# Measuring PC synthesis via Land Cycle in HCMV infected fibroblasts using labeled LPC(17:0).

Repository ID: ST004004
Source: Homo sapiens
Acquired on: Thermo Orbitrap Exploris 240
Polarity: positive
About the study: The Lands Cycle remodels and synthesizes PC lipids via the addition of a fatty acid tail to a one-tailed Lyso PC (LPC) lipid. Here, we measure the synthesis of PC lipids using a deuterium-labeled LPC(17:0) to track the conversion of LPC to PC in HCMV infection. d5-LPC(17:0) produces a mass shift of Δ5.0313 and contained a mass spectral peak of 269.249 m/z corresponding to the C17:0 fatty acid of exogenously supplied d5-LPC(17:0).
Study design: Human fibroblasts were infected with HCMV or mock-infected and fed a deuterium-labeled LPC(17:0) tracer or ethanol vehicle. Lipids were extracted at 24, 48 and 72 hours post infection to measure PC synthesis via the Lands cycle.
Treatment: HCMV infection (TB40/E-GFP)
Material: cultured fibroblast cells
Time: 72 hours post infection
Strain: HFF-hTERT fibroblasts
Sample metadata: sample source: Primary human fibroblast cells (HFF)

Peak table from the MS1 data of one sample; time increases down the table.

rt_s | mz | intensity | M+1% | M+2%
334 | 315.2319 | 1.6e5 | - | -
334 | 505.3896 | 1.2e5 | - | -
334 | 427.3393 | 3.5e5 | 33 | -
334 | 536.3710 | 1.6e5 | - | -
334 | 558.3528 | 9.6e4 | - | -
334 | 417.3363 | 9.5e4 | - | -
335 | 589.5641 | 3.0e5 | 43 | -
335 | 385.4153 | 2.7e5 | - | -
335 | 654.5140 | 2.5e5 | 30 | -
335 | 363.2513 | 2.3e5 | - | -
335 | 442.3890 | 1.9e5 | - | -
335 | 405.3573 | 1.9e5 | 23 | -
335 | 431.1693 | 1.5e5 | - | -
335 | 386.4188 | 1.5e5 | - | -
335 | 539.5508 | 1.4e5 | - | -
335 | 483.3765 | 1.0e5 | - | -
335 | 342.3367 | 1.5e5 | - | -
335 | 489.2248 | 1.2e5 | - | -
335 | 693.6143 | 1.2e5 | - | -
335 | 530.4205 | 9.6e4 | - | -
335 | 499.1564 | 9.6e4 | - | -
335 | 948.7193 | 9.5e4 | 51 | -
335 | 537.1657 | 9.3e4 | - | -
335 | 341.2687 | 9.2e4 | - | -
335 | 363.1817 | 8.4e4 | - | -
335 | 484.3840 | 8.0e4 | - | -
336 | 355.2519 | 1.8e5 | - | -
336 | 295.1948 | 1.2e5 | - | -
336 | 551.4339 | 9.8e4 | - | -
337 | 692.4860 | 8.6e5 | 32 | 12
337 | 664.5851 | 4.6e5 | 41 | -
337 | 724.5125 | 3.1e5 | - | -
337 | 610.4887 | 1.4e5 | - | -
337 | 586.5038 | 1.1e5 | - | -
337 | 437.2729 | 1.1e5 | - | -
337 | 611.4920 | 1.0e5 | - | -
337 | 343.3207 | 1.0e6 | 20 | -
337 | 653.5024 | 2.5e5 | - | -
337 | 360.3467 | 2.0e5 | - | -
337 | 630.4206 | 2.0e5 | - | -
337 | 386.3434 | 1.6e5 | - | -
337 | 833.2414 | 1.4e5 | - | -
338 | 451.3004 | 6.8e5 | - | -
338 | 446.3453 | 2.5e5 | - | -
338 | 810.7354 | 2.4e5 | - | -
338 | 642.6026 | 2.3e5 | - | -
338 | 423.2677 | 1.2e5 | - | -
339 | 249.2577 | 5.1e5 | - | -
339 | 726.6415 | 5.1e5 | 62 | -
339 | 707.5982 | 4.7e5 | 62 | -
339 | 768.6318 | 4.0e5 | - | -
339 | 971.5575 | 3.9e5 | 39 | -
339 | 1072.6778 | 3.4e5 | 69 | -
339 | 724.6144 | 3.0e5 | - | -
339 | 421.3095 | 2.8e5 | - | -
339 | 791.5993 | 2.8e5 | 56 | -
339 | 807.5933 | 2.5e5 | - | -
339 | 445.3490 | 2.4e5 | - | -
339 | 772.5904 | 2.2e5 | - | -
339 | 798.6964 | 2.1e5 | - | -
339 | 725.5158 | 1.5e5 | - | -
339 | 721.4901 | 1.1e5 | - | -
339 | 812.7141 | 1.1e6 | 58 | 23
339 | 769.6482 | 7.4e5 | 65 | -
339 | 486.4319 | 6.8e5 | 29 | -
339 | 397.2716 | 6.7e5 | 25 | -
339 | 764.6055 | 5.7e5 | - | -
339 | 714.6235 | 5.5e5 | 42 | -
339 | 406.2977 | 5.5e5 | - | -
339 | 449.2849 | 4.5e5 | 27 | -
339 | 384.3158 | 3.7e5 | - | -
339 | 424.3080 | 3.4e5 | - | -
339 | 783.6131 | 3.3e5 | 53 | -
339 | 299.2944 | 3.0e5 | - | -
339 | 1472.1969 | 3.0e5 | - | -
339 | 441.3382 | 2.8e5 | - | -
339 | 809.6095 | 2.7e5 | - | -
339 | 790.6022 | 2.3e5 | - | -
339 | 805.6151 | 2.2e5 | - | -
339 | 1114.8896 | 2.0e5 | - | -
339 | 723.6108 | 2.0e5 | - | -
339 | 468.3151 | 1.9e5 | - | -
339 | 423.2139 | 1.9e5 | - | -
339 | 1011.8112 | 1.9e5 | - | -
339 | 528.4791 | 1.7e5 | - | -
339 | 345.3364 | 1.7e5 | - | -
339 | 1112.8886 | 1.7e5 | - | -
339 | 384.3269 | 1.6e5 | - | -
339 | 439.2566 | 1.6e5 | - | -
339 | 500.4479 | 1.4e5 | - | -
339 | 447.3481 | 1.3e5 | - | -
339 | 439.3201 | 1.3e5 | - | -
340 | 769.5734 | 7.5e5 | 55 | -
340 | 801.5762 | 6.5e5 | 39 | -
340 | 773.5880 | 6.5e5 | 45 | -
340 | 1108.9319 | 5.8e5 | 59 | -
340 | 688.4989 | 4.8e5 | 38 | -
340 | 993.5382 | 4.8e5 | 77 | -
340 | 443.3892 | 3.8e5 | - | -
340 | 327.3257 | 3.7e5 | - | -
